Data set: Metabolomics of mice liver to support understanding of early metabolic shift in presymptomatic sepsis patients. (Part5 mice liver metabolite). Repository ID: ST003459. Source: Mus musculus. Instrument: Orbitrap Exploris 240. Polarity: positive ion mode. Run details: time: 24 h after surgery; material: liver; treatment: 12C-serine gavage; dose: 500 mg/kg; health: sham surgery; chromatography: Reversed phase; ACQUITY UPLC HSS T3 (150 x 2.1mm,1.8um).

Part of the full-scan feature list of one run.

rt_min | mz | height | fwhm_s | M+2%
5.58 | 487.258 | 2.7e5 | 6 | -
5.58 | 385.149 | 2.6e5 | 3 | -
5.58 | 352.214 | 2.3e5 | 3 | -
5.58 | 208.133 | 2.1e5 | 5 | -
5.59 | 373.256 | 8.2e5 | 3 | -
5.59 | 349.154 | 7.6e5 | 3 | -
5.59 | 80.049 | 6.4e5 | 114 | -
5.59 | 437.214 | 5.0e5 | 3 | -
5.59 | 271.109 | 4.5e5 | 3 | -
5.59 | 150.058 | 4.1e5 | 3 | -
5.59 | 247.111 | 4.0e5 | 9 | -
5.59 | 243.158 | 2.7e5 | 4 | -
5.59 | 836.499 | 2.3e5 | 3 | -
5.60 | 381.177 | 4.1e5 | 3 | -
5.60 | 361.208 | 3.4e5 | 3 | -
5.60 | 429.744 | 3.0e5 | 3 | -
5.60 | 384.772 | 2.4e5 | 3 | -
5.61 | 643.391 | 1.0e6 | 3 | -
5.61 | 568.296 | 6.7e5 | 3 | -
5.61 | 429.263 | 5.7e5 | 3 | -
5.61 | 508.261 | 5.5e5 | 3 | -
5.61 | 401.233 | 3.6e5 | 3 | -
5.61 | 300.217 | 2.8e5 | 3 | -
5.61 | 403.159 | 2.0e5 | 3 | -
5.62 | 213.160 | 1.2e6 | 3 | -
5.62 | 311.687 | 8.7e5 | 3 | -
5.62 | 310.174 | 7.9e5 | 3 | -
5.62 | 416.262 | 4.2e5 | 3 | -
5.62 | 423.235 | 4.1e5 | 3 | -
5.62 | 413.230 | 2.8e5 | 3 | -
5.62 | 451.266 | 2.8e5 | 3 | -
5.62 | 222.149 | 2.4e5 | 5 | -
5.62 | 507.785 | 2.3e5 | 3 | -
5.62 | 542.330 | 2.3e5 | 3 | -
5.62 | 359.104 | 2.3e5 | 3 | -
5.63 | 522.303 | 1.5e6 | 3 | -
5.63 | 485.359 | 1.5e6 | 3 | -
5.63 | 376.263 | 1.5e6 | 3 | -
5.63 | 328.094 | 1.3e6 | 3 | -
5.63 | 321.099 | 9.5e5 | 3 | -
5.63 | 282.142 | 6.5e5 | 3 | -
5.63 | 283.129 | 5.1e5 | 3 | -
5.63 | 261.655 | 5.0e5 | 2 | -
5.63 | 338.859 | 4.8e5 | 3 | -
5.63 | 357.866 | 4.8e5 | 3 | -
5.63 | 409.245 | 3.7e5 | 3 | -
5.63 | 242.150 | 3.1e5 | 3 | -
5.63 | 641.190 | 3.0e5 | 3 | -
5.63 | 402.235 | 2.5e5 | 3 | -
5.63 | 486.759 | 2.4e5 | 3 | -
5.63 | 737.503 | 2.2e5 | 3 | -
5.63 | 536.296 | 2.2e5 | 3 | -
5.64 | 203.139 | 1.5e6 | 3 | -
5.64 | 316.212 | 8.7e5 | 3 | -
5.64 | 530.264 | 5.1e5 | 5 | -
5.64 | 290.171 | 4.4e5 | 3 | -
5.64 | 581.802 | 2.9e5 | 3 | -
5.64 | 419.779 | 2.9e5 | 3 | -
5.64 | 402.271 | 1.9e5 | 3 | -
5.65 | 275.100 | 1.8e6 | 3 | -
5.65 | 399.266 | 9.9e5 | 3 | -
5.65 | 136.076 | 9.5e5 | 3 | -
5.65 | 117.959 | 6.6e5 | 73 | -
5.65 | 291.074 | 3.0e5 | 3 | -
5.65 | 236.092 | 3.0e5 | 3 | -
5.65 | 418.266 | 2.4e5 | 3 | -
5.65 | 702.852 | 2.2e5 | 3 | -
5.65 | 458.225 | 1.9e5 | 3 | -
5.66 | 302.196 | 1.1e6 | 3 | -
5.66 | 465.743 | 9.4e5 | 3 | -
5.66 | 331.234 | 4.4e5 | 3 | -
5.66 | 229.118 | 3.4e5 | 3 | -
5.66 | 324.192 | 2.6e5 | 2 | -
5.66 | 417.246 | 2.4e5 | 4 | -
5.66 | 603.815 | 2.2e5 | 2 | -
5.66 | 625.317 | 2.1e5 | 3 | -
5.66 | 315.175 | 2.0e5 | 3 | -
5.66 | 599.321 | 2.0e5 | 3 | -
5.68 | 549.781 | 1.0e6 | 3 | -
5.68 | 89.060 | 8.1e5 | 4 | -
5.68 | 133.086 | 7.1e5 | 3 | -
5.68 | 390.187 | 6.0e5 | 3 | -
5.68 | 334.186 | 3.9e5 | 3 | -
5.68 | 319.140 | 3.9e5 | 3 | -
5.68 | 303.132 | 3.2e5 | 3 | -
5.68 | 271.660 | 2.4e5 | 3 | -
5.68 | 332.170 | 1.9e5 | 3 | -
5.68 | 325.677 | 1.9e5 | 3 | -
5.69 | 241.116 | 7.0e5 | 3 | -
5.69 | 382.245 | 7.0e5 | 3 | -
5.69 | 401.287 | 5.3e5 | 3 | -
5.69 | 449.790 | 4.5e5 | 3 | -
5.69 | 359.240 | 4.1e5 | 3 | -
5.69 | 217.105 | 3.8e5 | 3 | -
5.69 | 132.102 | 3.3e5 | 7 | -
5.69 | 173.128 | 3.2e5 | 3 | -
5.69 | 201.123 | 2.7e5 | 3 | -
5.69 | 576.298 | 2.5e5 | 3 | -
5.69 | 247.129 | 2.5e5 | 3 | -
5.69 | 177.112 | 2.5e5 | 4 | -
5.69 | 189.123 | 2.2e5 | 3 | -
5.69 | 100.076 | 1.9e5 | 39 | -
5.70 | 292.133 | 2.1e6 | 3 | -
5.70 | 324.155 | 1.7e6 | 3 | -
5.70 | 549.234 | 7.0e5 | 3 | -
5.70 | 444.293 | 6.7e5 | 3 | -
5.70 | 377.146 | 6.7e5 | 3 | -
5.70 | 137.046 | 5.5e5 | 3 | -
5.70 | 251.077 | 5.4e5 | 3 | -
5.70 | 346.137 | 4.9e5 | 3 | -
5.70 | 558.361 | 4.4e5 | 3 | -
5.70 | 494.261 | 3.5e5 | 3 | -
5.70 | 273.059 | 2.9e5 | 3 | -
5.70 | 514.263 | 2.7e5 | 3 | -
5.70 | 314.115 | 2.5e5 | 3 | -
5.70 | 544.315 | 2.5e5 | 3 | -
5.70 | 357.213 | 2.4e5 | 3 | -
5.70 | 468.745 | 2.0e5 | 2 | -
5.71 | 513.303 | 1.5e6 | 3 | -
5.71 | 252.158 | 6.3e5 | 3 | -
5.71 | 480.714 | 5.0e5 | 3 | -
5.71 | 537.817 | 2.3e5 | 3 | -
5.71 | 371.193 | 2.1e5 | 5 | -
5.71 | 468.245 | 1.9e5 | 4 | -
5.72 | 616.322 | 7.8e5 | 4 | -
5.72 | 505.611 | 3.9e5 | 3 | -
5.72 | 667.876 | 2.0e5 | 3 | -
5.73 | 421.275 | 9.9e5 | 3 | -
5.73 | 233.149 | 8.2e5 | 3 | -
5.73 | 72.081 | 6.8e5 | 3 | -
5.73 | 631.409 | 6.8e5 | 3 | -
5.73 | 225.121 | 6.1e5 | 3 | -
5.73 | 406.274 | 3.9e5 | 3 | -
5.73 | 104.071 | 2.6e5 | 3 | -
5.73 | 546.793 | 2.3e5 | 3 | -
5.74 | 340.198 | 1.9e6 | 3 | -
5.74 | 268.127 | 1.0e6 | 3 | -
5.74 | 229.118 | 8.6e5 | 3 | -
5.74 | 331.234 | 7.0e5 | 3 | -
5.74 | 373.281 | 7.0e5 | 4 | -
5.74 | 317.161 | 5.9e5 | 3 | -
5.74 | 574.310 | 4.7e5 | 3 | -
5.74 | 228.134 | 3.6e5 | 3 | -
5.74 | 421.256 | 2.7e5 | 3 | -
5.74 | 212.092 | 2.4e5 | 3 | -
5.74 | 330.202 | 2.1e5 | 3 | -
5.75 | 413.607 | 2.0e6 | 3 | -
5.75 | 384.772 | 1.5e6 | 3 | -
5.75 | 460.217 | 1.2e6 | 3 | -
5.75 | 357.747 | 1.2e6 | 3 | -
5.75 | 619.906 | 1.1e6 | 3 | -
5.75 | 286.176 | 7.1e5 | 3 | -
5.75 | 522.666 | 3.9e5 | 3 | -
5.75 | 256.850 | 3.8e5 | 3 | -
5.75 | 345.250 | 2.8e5 | 3 | -
5.77 | 369.219 | 1.3e6 | 3 | -
5.77 | 494.265 | 8.5e5 | 3 | -
5.77 | 365.182 | 7.7e5 | 3 | -
5.77 | 505.256 | 4.5e5 | 3 | -
5.77 | 421.923 | 3.3e5 | 3 | -
5.77 | 300.202 | 2.8e5 | 3 | -
5.77 | 457.240 | 2.6e5 | 5 | -
5.77 | 632.380 | 2.6e5 | 3 | -
5.77 | 275.124 | 2.1e5 | 3 | -
5.77 | 552.966 | 2.0e5 | 3 | -
5.78 | 281.150 | 2.1e6 | 3 | 5
5.78 | 459.293 | 4.5e5 | 3 | -
5.78 | 273.174 | 4.2e5 | 3 | -
5.78 | 283.104 | 3.1e5 | 3 | -
5.78 | 545.341 | 3.0e5 | 3 | -
5.78 | 162.076 | 2.9e5 | 3 | -
5.78 | 283.126 | 2.7e5 | 3 | -
5.78 | 359.240 | 2.1e5 | 3 | -
5.79 | 360.213 | 1.2e6 | 3 | -
5.79 | 595.352 | 1.2e6 | 3 | -
5.79 | 90.055 | 9.6e5 | 2 | -
5.79 | 446.272 | 8.7e5 | 3 | -
5.79 | 302.160 | 6.8e5 | 3 | -
5.79 | 350.153 | 6.3e5 | 3 | -
5.79 | 423.224 | 6.3e5 | 3 | -
5.79 | 401.287 | 5.7e5 | 3 | -
5.79 | 279.134 | 5.6e5 | 5 | -
5.79 | 473.308 | 3.8e5 | 3 | -
5.79 | 358.161 | 3.3e5 | 3 | -
5.79 | 292.131 | 3.3e5 | 3 | -
5.79 | 397.238 | 3.1e5 | 3 | -
5.79 | 592.619 | 2.5e5 | 3 | -
5.80 | 242.150 | 1.9e6 | 3 | -
5.80 | 202.107 | 1.7e6 | 3 | -
5.80 | 461.211 | 1.6e6 | 3 | -
5.80 | 282.142 | 9.2e5 | 5 | -
5.80 | 258.074 | 6.6e5 | 3 | -
5.80 | 184.097 | 5.4e5 | 3 | -
5.80 | 415.737 | 4.5e5 | 3 | -
5.80 | 372.722 | 4.4e5 | 3 | -
5.80 | 352.187 | 4.2e5 | 3 | -
5.80 | 430.302 | 2.8e5 | 3 | -
5.80 | 444.245 | 2.7e5 | 3 | -
5.80 | 598.307 | 2.5e5 | 3 | -
5.80 | 522.328 | 2.4e5 | 3 | -
5.80 | 424.699 | 2.3e5 | 3 | -
5.81 | 240.079 | 5.6e5 | 3 | -
5.81 | 501.754 | 5.3e5 | 5 | -
5.81 | 269.159 | 4.6e5 | 5 | -
5.81 | 382.197 | 4.6e5 | 3 | -
5.81 | 259.105 | 4.2e5 | 3 | -
5.81 | 384.115 | 3.1e5 | 3 | -
5.81 | 333.156 | 3.0e5 | 3 | -
5.81 | 591.300 | 2.3e5 | 3 | -
5.82 | 179.070 | 2.1e6 | 3 | -
5.82 | 136.076 | 6.9e5 | 3 | -
5.82 | 218.079 | 5.1e5 | 3 | -
5.82 | 331.198 | 5.0e5 | 3 | -
5.82 | 206.139 | 4.3e5 | 5 | -
5.82 | 137.060 | 4.1e5 | 3 | -
5.82 | 429.725 | 3.6e5 | 3 | -
5.82 | 419.734 | 3.5e5 | 3 | -
5.82 | 272.202 | 3.2e5 | 3 | -
5.82 | 350.174 | 2.6e5 | 3 | -
5.82 | 104.053 | 2.3e5 | 3 | -
5.82 | 517.275 | 2.2e5 | 3 | -
5.82 | 353.179 | 2.0e5 | 3 | -
5.83 | 265.122 | 1.4e6 | 3 | -
5.83 | 221.170 | 5.5e5 | 2 | -
5.83 | 288.192 | 3.7e5 | 5 | -
5.83 | 543.824 | 3.5e5 | 3 | -
5.83 | 652.855 | 3.5e5 | 3 | -
5.83 | 475.769 | 3.0e5 | 2 | -
5.83 | 652.605 | 2.5e5 | 3 | -
5.84 | 189.123 | 1.8e6 | 3 | -
5.84 | 458.309 | 1.1e6 | 3 | -
5.84 | 143.118 | 6.1e5 | 3 | -
5.84 | 297.145 | 4.0e5 | 3 | -
5.84 | 340.150 | 3.6e5 | 3 | -
5.84 | 254.094 | 3.5e5 | 3 | -
5.84 | 396.209 | 3.4e5 | 3 | -
5.84 | 362.132 | 3.2e5 | 3 | -
5.84 | 211.105 | 2.9e5 | 3 | -
5.85 | 247.129 | 1.4e6 | 3 | -
5.85 | 120.081 | 9.7e5 | 6 | -
5.85 | 409.748 | 7.2e5 | 3 | -
5.85 | 477.234 | 6.4e5 | 4 | -
5.85 | 300.155 | 6.2e5 | 3 | -
5.85 | 501.314 | 6.2e5 | 3 | -
5.85 | 116.071 | 4.5e5 | 5 | -
5.85 | 245.090 | 3.5e5 | 3 | -
5.85 | 468.731 | 3.1e5 | 3 | -
5.85 | 354.195 | 2.4e5 | 3 | -
5.85 | 471.256 | 2.2e5 | 3 | -
5.85 | 593.809 | 1.9e5 | 3 | -
5.87 | 225.121 | 1.9e6 | 3 | -
5.87 | 425.214 | 1.0e6 | 3 | -
5.87 | 157.133 | 9.2e5 | 3 | -
5.87 | 405.271 | 7.7e5 | 2 | -
5.87 | 523.257 | 5.8e5 | 3 | -
5.87 | 185.128 | 5.3e5 | 3 | -
5.87 | 416.287 | 3.8e5 | 3 | -
5.87 | 104.071 | 3.8e5 | 3 | -
5.87 | 437.286 | 3.7e5 | 3 | -
5.87 | 395.227 | 3.3e5 | 3 | -
5.87 | 431.213 | 3.2e5 | 3 | -
5.87 | 423.235 | 3.1e5 | 3 | -
5.87 | 382.245 | 2.4e5 | 3 | -
5.87 | 491.270 | 2.3e5 | 2 | -
5.87 | 320.164 | 2.2e5 | 3 | -
5.88 | 536.840 | 8.5e5 | 3 | -
5.88 | 274.176 | 4.7e5 | 3 | -
5.88 | 358.229 | 3.3e5 | 3 | -
5.88 | 422.730 | 2.3e5 | 3 | -
5.88 | 575.305 | 2.1e5 | 3 | -
5.88 | 599.830 | 2.1e5 | 3 | -
5.89 | 255.132 | 1.9e6 | 3 | -
5.89 | 306.145 | 7.1e5 | 3 | -
5.89 | 215.139 | 5.6e5 | 3 | -
5.89 | 201.123 | 5.2e5 | 3 | -
5.89 | 401.287 | 5.2e5 | 3 | -
5.89 | 300.217 | 5.1e5 | 3 | -
5.89 | 567.009 | 3.9e5 | 2 | -
5.89 | 508.255 | 3.7e5 | 4 | -
5.89 | 502.298 | 3.4e5 | 3 | -
5.89 | 513.303 | 3.2e5 | 4 | -
5.89 | 761.879 | 3.0e5 | 3 | -
5.89 | 187.144 | 2.9e5 | 3 | -
5.89 | 361.185 | 2.7e5 | 3 | -
5.89 | 550.807 | 2.3e5 | 3 | -
5.89 | 408.919 | 2.1e5 | 3 | -
5.89 | 333.074 | 2.0e5 | 3 | -
5.90 | 384.772 | 1.6e6 | 3 | -
5.90 | 418.279 | 8.6e5 | 3 | -
5.90 | 444.222 | 7.0e5 | 3 | -
5.90 | 256.850 | 5.6e5 | 3 | -
5.90 | 626.914 | 3.6e5 | 3 | -
5.90 | 589.260 | 3.3e5 | 3 | -
5.90 | 359.229 | 2.4e5 | 3 | -
5.90 | 692.374 | 2.4e5 | 3 | -
5.90 | 74.060 | 2.3e5 | 71 | -
5.90 | 699.884 | 2.1e5 | 3 | -
5.90 | 524.738 | 2.0e5 | 3 | -
5.91 | 333.192 | 8.9e5 | 3 | -
5.91 | 331.198 | 7.5e5 | 3 | -
5.91 | 269.160 | 3.5e5 | 3 | -
5.91 | 565.334 | 3.4e5 | 2 | -
5.91 | 364.719 | 3.3e5 | 3 | -
5.91 | 353.180 | 3.0e5 | 2 | -
5.92 | 347.193 | 2.1e6 | 3 | -
5.92 | 369.174 | 1.9e6 | 3 | -
5.92 | 314.716 | 1.5e6 | 3 | -
5.92 | 281.099 | 1.1e6 | 3 | -
5.92 | 253.128 | 6.5e5 | 3 | -
5.92 | 607.854 | 5.6e5 | 2 | -
5.92 | 425.743 | 3.6e5 | 2 | -
5.92 | 516.212 | 2.8e5 | 4 | -
5.92 | 373.281 | 2.8e5 | 6 | -
5.92 | 405.572 | 2.8e5 | 3 | -
5.92 | 318.202 | 2.5e5 | 3 | -
5.92 | 482.245 | 1.9e5 | 5 | -
5.93 | 276.181 | 8.9e5 | 3 | -
5.93 | 437.251 | 7.7e5 | 3 | -
5.93 | 487.782 | 4.9e5 | 3 | -
5.93 | 350.171 | 4.7e5 | 3 | -
5.93 | 693.896 | 4.7e5 | 3 | -
5.93 | 462.933 | 4.4e5 | 2 | -
5.93 | 242.666 | 4.1e5 | 3 | -
5.93 | 509.954 | 3.8e5 | 3 | -
5.93 | 113.060 | 3.5e5 | 106 | -
5.93 | 437.200 | 3.0e5 | 3 | -
5.93 | 279.137 | 2.4e5 | 4 | -
5.93 | 510.623 | 2.1e5 | 3 | -
5.93 | 304.186 | 2.0e5 | 5 | -
5.93 | 499.251 | 1.9e5 | 3 | -
5.93 | 643.373 | 1.9e5 | 3 | -
5.94 | 386.213 | 5.6e5 | 3 | -
5.94 | 370.214 | 4.0e5 | 3 | -
5.94 | 159.102 | 3.3e5 | 3 | -
5.94 | 345.145 | 2.8e5 | 3 | -
5.94 | 548.634 | 2.5e5 | 3 | -
5.94 | 445.214 | 2.5e5 | 3 | -
5.94 | 360.213 | 2.3e5 | 3 | -
5.94 | 497.233 | 2.2e5 | 3 | -
5.96 | 344.211 | 1.7e6 | 3 | -
5.96 | 645.876 | 1.5e6 | 3 | -
5.96 | 253.152 | 1.2e6 | 3 | -
5.96 | 313.122 | 1.0e6 | 4 | -
5.96 | 554.330 | 7.3e5 | 3 | -
5.96 | 430.920 | 5.2e5 | 3 | -
5.96 | 755.412 | 3.5e5 | 3 | -
5.96 | 393.225 | 3.2e5 | 3 | -
5.96 | 389.205 | 3.1e5 | 3 | -
5.96 | 446.261 | 2.6e5 | 3 | -
5.96 | 524.032 | 2.3e5 | 3 | -
5.96 | 698.375 | 2.2e5 | 3 | -
5.96 | 524.285 | 2.2e5 | 4 | -
5.96 | 512.927 | 2.1e5 | 3 | -
5.97 | 350.217 | 1.6e6 | 3 | -
5.97 | 524.822 | 1.6e6 | 3 | -
5.97 | 199.144 | 1.1e6 | 3 | -
5.97 | 310.174 | 1.1e6 | 3 | -
5.97 | 450.209 | 8.7e5 | 3 | -
5.97 | 361.198 | 8.6e5 | 3 | -
5.97 | 540.179 | 7.5e5 | 3 | -
5.97 | 405.733 | 7.2e5 | 3 | -
5.97 | 250.093 | 7.1e5 | 3 | -
5.97 | 480.785 | 6.6e5 | 3 | -
5.97 | 581.026 | 4.5e5 | 3 | -
5.97 | 581.310 | 3.9e5 | 5 | -
5.97 | 344.227 | 3.1e5 | 3 | -
5.97 | 483.158 | 3.0e5 | 3 | -
5.97 | 471.256 | 2.6e5 | 3 | -
5.97 | 537.272 | 2.2e5 | 4 | -
5.98 | 831.421 | 5.7e5 | 3 | -
5.98 | 572.313 | 4.2e5 | 3 | -
5.98 | 425.251 | 3.4e5 | 3 | -
5.98 | 444.293 | 2.5e5 | 3 | -
5.98 | 853.403 | 2.5e5 | 3 | -
5.99 | 501.303 | 9.5e5 | 3 | -
5.99 | 542.042 | 9.2e5 | 3 | -
5.99 | 283.126 | 6.2e5 | 3 | -
5.99 | 401.287 | 6.0e5 | 3 | -
5.99 | 523.284 | 6.0e5 | 3 | -
5.99 | 708.371 | 4.5e5 | 3 | -
5.99 | 517.305 | 2.7e5 | 3 | -
5.99 | 197.128 | 2.5e5 | 3 | -
5.99 | 473.572 | 2.3e5 | 3 | -
5.99 | 358.197 | 2.1e5 | 3 | -
5.99 | 689.364 | 1.9e5 | 4 | -
5.99 | 165.112 | 1.9e5 | 3 | -
6.00 | 405.271 | 2.1e6 | 3 | -
6.00 | 462.238 | 1.4e6 | 3 | -
6.00 | 362.538 | 1.2e6 | 3 | -
6.00 | 254.094 | 9.8e5 | 3 | -
6.00 | 603.829 | 9.7e5 | 3 | -
6.00 | 416.756 | 8.9e5 | 3 | -
6.00 | 343.531 | 8.7e5 | 3 | -
6.00 | 722.053 | 8.6e5 | 3 | -
6.00 | 541.791 | 8.2e5 | 3 | -
6.00 | 352.187 | 5.2e5 | 3 | -
6.00 | 255.131 | 5.1e5 | 3 | -
6.00 | 381.224 | 5.0e5 | 3 | -
6.00 | 658.341 | 4.0e5 | 3 | -
6.00 | 508.590 | 3.6e5 | 3 | -
